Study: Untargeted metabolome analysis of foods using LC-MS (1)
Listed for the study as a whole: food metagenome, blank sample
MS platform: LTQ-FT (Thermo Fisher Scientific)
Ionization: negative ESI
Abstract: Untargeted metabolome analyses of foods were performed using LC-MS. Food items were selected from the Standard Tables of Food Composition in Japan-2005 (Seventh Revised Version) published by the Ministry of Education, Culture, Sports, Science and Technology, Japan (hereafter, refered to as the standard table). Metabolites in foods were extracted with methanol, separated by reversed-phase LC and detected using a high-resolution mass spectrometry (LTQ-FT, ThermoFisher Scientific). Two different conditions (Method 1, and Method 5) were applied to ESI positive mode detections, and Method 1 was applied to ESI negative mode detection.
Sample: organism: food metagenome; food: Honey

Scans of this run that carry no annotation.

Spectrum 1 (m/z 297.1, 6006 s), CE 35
253.2 100
183.0 43
279.3 40
225.2 10
184.0 8
297.2 5
198.0 4

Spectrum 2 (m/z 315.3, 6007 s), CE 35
253.3 100
297.3 79
300.0 5

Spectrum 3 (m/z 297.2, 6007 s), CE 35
253.3 100
183.0 44
279.3 44
225.2 11
184.1 7
297.2 6
233.3 4
198.1 3

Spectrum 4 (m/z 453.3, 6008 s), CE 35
407.3 100
435.1 7

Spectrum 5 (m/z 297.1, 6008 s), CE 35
253.3 100
183.0 51
279.3 42
225.2 10
184.0 7
297.2 6
198.1 4
233.2 4

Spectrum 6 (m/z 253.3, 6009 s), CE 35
237.3 100
225.2 58
235.2 42
209.2 18
139.1 7
223.2 6
181.2 4
195.0 4
226.0 4
197.1 3
238.2 3

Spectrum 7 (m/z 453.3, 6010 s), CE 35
407.3 100
435.3 5
391.4 5

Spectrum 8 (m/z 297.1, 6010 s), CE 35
253.3 100
183.1 49
279.3 37
297.3 8
184.1 8
225.3 7

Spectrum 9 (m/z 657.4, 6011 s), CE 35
641.5 100
639.7 72
639.1 61
341.0 45
595.4 44
253.2 35
554.6 31
391.3 28
389.2 27
314.8 27
297.3 26
390.4 23
263.2 23
640.5 22
472.6 20
403.3 19
407.2 18
589.3 18
404.0 16
629.5 16
311.4 16
566.9 16
325.4 15
376.6 15
502.6 13
405.1 11
583.9 11
221.0 11

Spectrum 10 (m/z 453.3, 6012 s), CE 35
407.4 100
435.3 5
391.6 4

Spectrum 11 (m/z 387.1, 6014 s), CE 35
371.3 100
341.0 93
369.4 49
368.4 45
322.8 20
351.2 19
324.6 13
372.4 12
343.2 11
311.4 6
342.4 6
291.1 5
265.3 5
301.2 4
326.4 4
325.4 4
328.0 4
179.1 3
215.0 3
299.4 3

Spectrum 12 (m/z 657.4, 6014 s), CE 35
639.7 100
341.1 67
262.9 54
253.3 53
641.6 49
315.2 41
613.8 35
388.5 35
403.0 34
313.5 28
387.4 27
621.2 27
389.5 25
638.8 24
327.2 23
610.8 23
611.4 21
594.1 18
297.3 16
580.8 16
612.5 16
425.2 13
511.4 13
465.3 13
640.5 13
569.4 12
479.5 12
441.2 12

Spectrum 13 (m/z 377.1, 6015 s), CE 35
179.0 100
160.9 75
341.1 56
262.5 13
281.0 10
359.3 9
221.1 9
112.8 9
251.0 9
143.0 6
263.1 6
250.4 5
323.1 5
332.5 5
339.4 4

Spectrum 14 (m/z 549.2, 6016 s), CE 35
503.2 100
531.3 28
505.3 23
477.5 9
513.5 8
491.3 6
532.2 6
451.8 5
533.4 5
495.4 5
504.2 5
469.5 4
468.8 4
517.2 3
283.1 3
494.3 3

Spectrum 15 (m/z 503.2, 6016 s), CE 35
323.1 100
179.0 81
484.3 72
485.4 56
459.3 42
447.2 34
221.1 34
341.2 34
160.9 29
457.4 22
475.3 20
448.3 19
391.4 19
168.9 14
414.7 13
449.0 13
337.4 12
295.2 12
456.4 10
339.5 10
415.5 10
413.4 10
280.7 10
455.2 9
443.5 9
389.4 9
486.4 7
397.2 7

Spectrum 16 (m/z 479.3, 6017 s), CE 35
299.3 100
461.4 33
433.3 32
417.6 26
463.1 17
460.6 13
435.4 12
419.4 8
297.4 6
434.5 6
421.4 4
423.2 4
443.4 4
401.1 4
447.6 3
291.4 3

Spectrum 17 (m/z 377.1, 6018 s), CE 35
178.9 100
341.2 64
161.0 64
262.8 21
221.0 18
280.9 16
250.6 12
112.9 11
359.2 8
332.5 6
333.4 5
143.0 5
340.6 5
323.1 5
215.1 5
124.9 3
297.0 3
358.3 3

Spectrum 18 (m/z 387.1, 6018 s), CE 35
371.3 100
369.3 71
341.1 60
343.4 20
340.4 17
368.2 17
372.5 14
351.4 13
307.3 11
326.7 10
312.2 9
342.3 8
315.0 8
262.8 8
287.2 7
270.0 6
130.1 5
295.2 5
311.3 5
324.3 5
299.3 4
323.2 4
325.2 4
297.1 4
349.3 4
313.3 3
328.7 3
118.9 3

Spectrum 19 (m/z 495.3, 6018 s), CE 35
477.3 100
431.0 89
297.4 63
315.0 52
253.3 27
451.2 18
479.4 15
449.4 12
476.4 12
450.4 11
459.2 9
415.8 8
406.7 8
372.4 7
437.4 7
410.7 7
281.1 6
311.2 5
405.1 5
478.6 5
315.7 5
240.1 4
480.4 4
433.2 4
313.4 4
407.3 3
293.3 3
265.1 3

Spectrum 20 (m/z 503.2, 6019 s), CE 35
323.2 100
161.0 60
485.0 41
221.1 41
341.2 40
457.3 34
458.4 33
178.9 31
281.0 30
459.5 30
485.8 30
143.1 22
448.4 20
470.9 20
467.3 20
339.3 20
446.7 20
413.3 19
391.6 16
169.0 15
389.5 14
488.7 13
445.5 12
432.5 12
443.3 12
390.2 11
367.5 11
415.4 11

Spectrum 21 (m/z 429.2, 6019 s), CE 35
339.3 100
341.3 88
411.1 76
385.1 36
357.4 18
263.5 17
397.4 17
383.3 14
393.4 14
325.4 12
371.7 12
321.3 10
215.1 8
355.4 8
413.1 7
335.4 6
337.6 6
161.1 6
389.2 5
323.1 4
345.2 4
370.5 4
137.1 4
177.1 4
329.5 4
343.3 4
387.7 4
281.1 4

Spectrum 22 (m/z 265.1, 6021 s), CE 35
96.8 100
265.2 3

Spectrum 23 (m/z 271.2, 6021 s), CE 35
225.2 100
253.2 5

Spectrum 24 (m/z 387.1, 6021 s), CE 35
371.3 100
369.2 55
341.3 35
368.2 18
343.3 8
358.7 7
340.4 6
342.3 6
307.2 6
325.4 6
311.3 6
327.1 6
256.1 6
351.4 6
357.2 5
219.1 5
300.0 4
313.3 4
372.5 4
339.2 4
359.5 3
299.2 3

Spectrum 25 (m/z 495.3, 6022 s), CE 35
315.1 100
431.1 81
477.4 60
297.4 37
253.3 25
451.4 21
433.6 18
478.6 17
459.4 15
243.1 14
467.7 11
461.7 10
449.7 10
479.4 8
448.8 8
453.5 7
381.4 7
476.6 6
493.4 5
226.7 5
495.3 5
399.2 4
463.2 4
452.4 3
362.9 3
239.0 3

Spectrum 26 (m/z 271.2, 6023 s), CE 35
225.2 100
253.3 4

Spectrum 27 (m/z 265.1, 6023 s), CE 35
96.8 100
247.1 6
237.2 4

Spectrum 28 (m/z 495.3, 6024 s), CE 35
315.2 100
431.1 90
477.3 76
297.3 71
253.3 36
478.5 19
451.4 13
459.2 11
479.4 10
242.9 9
415.3 9
381.2 8
407.4 7
468.6 7
449.2 6
235.3 6
475.4 5
393.3 4
437.4 4
318.0 4
355.4 4
410.4 4
152.8 4
433.2 4
327.4 4
341.1 3

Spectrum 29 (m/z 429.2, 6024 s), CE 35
339.4 100
341.2 69
411.4 42
263.3 17
357.2 16
325.3 12
323.3 10
383.3 10
410.4 9
385.3 8
279.2 8
394.0 7
367.1 7
335.4 7
343.4 7
396.7 6
388.7 6
354.6 6
389.6 6
393.1 5
375.0 5
281.4 4
212.5 4
158.8 4
144.0 4
277.6 4
345.3 3
387.4 3

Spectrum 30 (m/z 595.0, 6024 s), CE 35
531.1 100
550.4 13
576.3 8
577.3 7
549.5 4
552.9 4
551.5 3

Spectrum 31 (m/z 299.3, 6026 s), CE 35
281.4 100
253.2 77
255.4 42
254.4 33
280.3 18
263.3 17
227.2 16
185.0 11
279.5 8
199.1 7
239.2 6
283.2 5
115.0 4
226.6 4
205.2 4

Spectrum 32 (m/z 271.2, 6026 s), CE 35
225.2 100
253.2 5

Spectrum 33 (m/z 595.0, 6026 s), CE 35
531.1 100
577.5 19
559.3 8
578.8 8
550.4 7
549.4 6
548.7 6
551.6 6
552.6 6
522.7 5
558.2 5
533.2 5
504.7 5
541.2 5
579.7 4
341.2 4
527.4 4
340.1 4
509.1 4
463.5 4
447.6 3
498.2 3
423.5 3

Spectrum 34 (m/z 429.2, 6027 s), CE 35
341.3 100
411.2 98
339.4 73
397.4 26
325.2 25
383.2 22
357.4 22
396.7 19
385.1 14
158.9 13
393.0 12
281.4 10
263.5 9
387.5 9
343.3 8
211.3 6
355.2 6
393.6 6
403.5 5
333.1 5
361.2 5
345.4 5
414.4 5
282.8 5
221.2 5
413.2 5
262.9 4
177.1 4

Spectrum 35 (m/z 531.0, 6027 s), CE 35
281.1 100
331.0 80
512.3 70
513.5 49
381.1 47
496.3 38
269.0 33
494.1 32
219.0 31
487.4 21
426.7 20
449.7 18
463.6 18
503.4 18
477.2 17
493.1 16
168.9 15
486.2 13
272.1 13
466.6 12
484.9 11
471.3 10
230.9 9
489.1 8
531.3 8
495.3 8
405.6 7
399.5 7

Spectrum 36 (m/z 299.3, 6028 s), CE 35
281.3 100
253.2 81
255.2 44
254.4 29
263.3 21
227.3 18
280.3 10
185.0 9
283.3 8
184.0 7
237.3 6
225.3 5
239.3 4
241.2 4
271.3 4
115.0 3
198.5 3
299.2 3

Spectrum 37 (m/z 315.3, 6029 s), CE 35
253.3 100
297.3 79
271.2 5
300.2 5

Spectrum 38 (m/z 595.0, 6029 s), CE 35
531.0 100
577.5 16
576.7 9
550.4 7
551.7 4
578.4 4
433.2 3
527.5 3
547.3 3
549.5 3
533.6 3
559.5 3

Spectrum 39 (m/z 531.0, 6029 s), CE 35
281.0 100
331.0 92
381.1 83
513.4 59
218.9 29
269.2 26
512.4 25
486.9 24
496.4 20
494.1 18
168.9 14
442.5 12
495.2 12
474.4 11
484.0 10
477.4 8
255.9 7
311.8 6
470.4 6
479.2 6
183.2 6
458.5 6
346.4 6
450.5 5
244.0 5
339.9 5
503.2 5
483.3 5

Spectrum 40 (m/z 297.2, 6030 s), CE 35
253.3 100
183.0 38
279.2 26
184.1 7
197.9 5
297.2 4
233.3 3

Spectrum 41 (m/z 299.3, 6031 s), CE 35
281.3 100
253.3 84
255.3 51
254.2 31
263.2 18
185.1 15
227.2 14
280.4 13
283.2 8
279.3 6
115.0 4
228.0 3
183.0 3
237.2 3
241.0 3

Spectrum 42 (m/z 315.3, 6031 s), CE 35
253.3 100
297.3 74
300.1 4

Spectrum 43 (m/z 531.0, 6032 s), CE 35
281.1 100
331.0 47
381.1 25
512.3 17
513.4 17
494.3 16
487.5 14
268.9 12
169.1 11
479.4 11
219.1 8
495.4 7
241.2 7
257.7 6
470.3 5
361.2 5
442.7 5
458.3 4
331.9 4
485.5 4
503.5 4
327.1 4
440.5 4
405.4 3
471.4 3
355.1 3

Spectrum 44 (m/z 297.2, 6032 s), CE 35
253.2 100
183.0 41
279.2 38
184.0 6
297.3 5
198.1 4
225.1 3

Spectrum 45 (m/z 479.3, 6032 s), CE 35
417.5 100
299.2 62
435.3 41
311.3 31
461.4 24
297.4 24
433.5 23
249.3 11
293.4 10
450.9 7
463.3 6
229.2 6
462.1 5
407.4 4
464.4 4
349.1 4
355.3 4
279.4 3
419.5 3
405.3 3
155.2 3
361.6 3

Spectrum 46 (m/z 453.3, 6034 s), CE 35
407.4 100
435.2 6

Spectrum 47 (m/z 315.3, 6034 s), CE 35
253.3 100
297.2 89
299.9 5

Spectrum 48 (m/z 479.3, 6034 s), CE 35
417.5 100
299.4 61
461.2 44
297.4 36
435.5 31
433.4 29
311.3 17
293.1 10
249.3 9
447.3 8
279.3 8
389.5 7
463.3 6
155.0 6
212.9 5
339.5 5
351.1 5
338.1 4
271.5 4
352.2 4
390.2 4
210.8 4
281.1 4
445.6 4
443.5 3
267.3 3
337.1 3

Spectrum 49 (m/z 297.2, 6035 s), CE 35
253.3 100
183.0 42
279.2 36
184.1 8
297.3 5
198.0 3

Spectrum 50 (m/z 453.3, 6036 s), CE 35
407.3 100
435.2 4

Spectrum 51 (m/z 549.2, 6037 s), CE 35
503.2 100
505.4 36
504.5 34
502.2 24
531.5 17
530.7 15
494.9 14
476.9 9
463.6 7
464.8 6
465.7 6
513.5 6
514.5 4
529.1 4
521.1 4
517.4 4
495.6 4
393.8 4
512.7 3
533.4 3
493.4 3
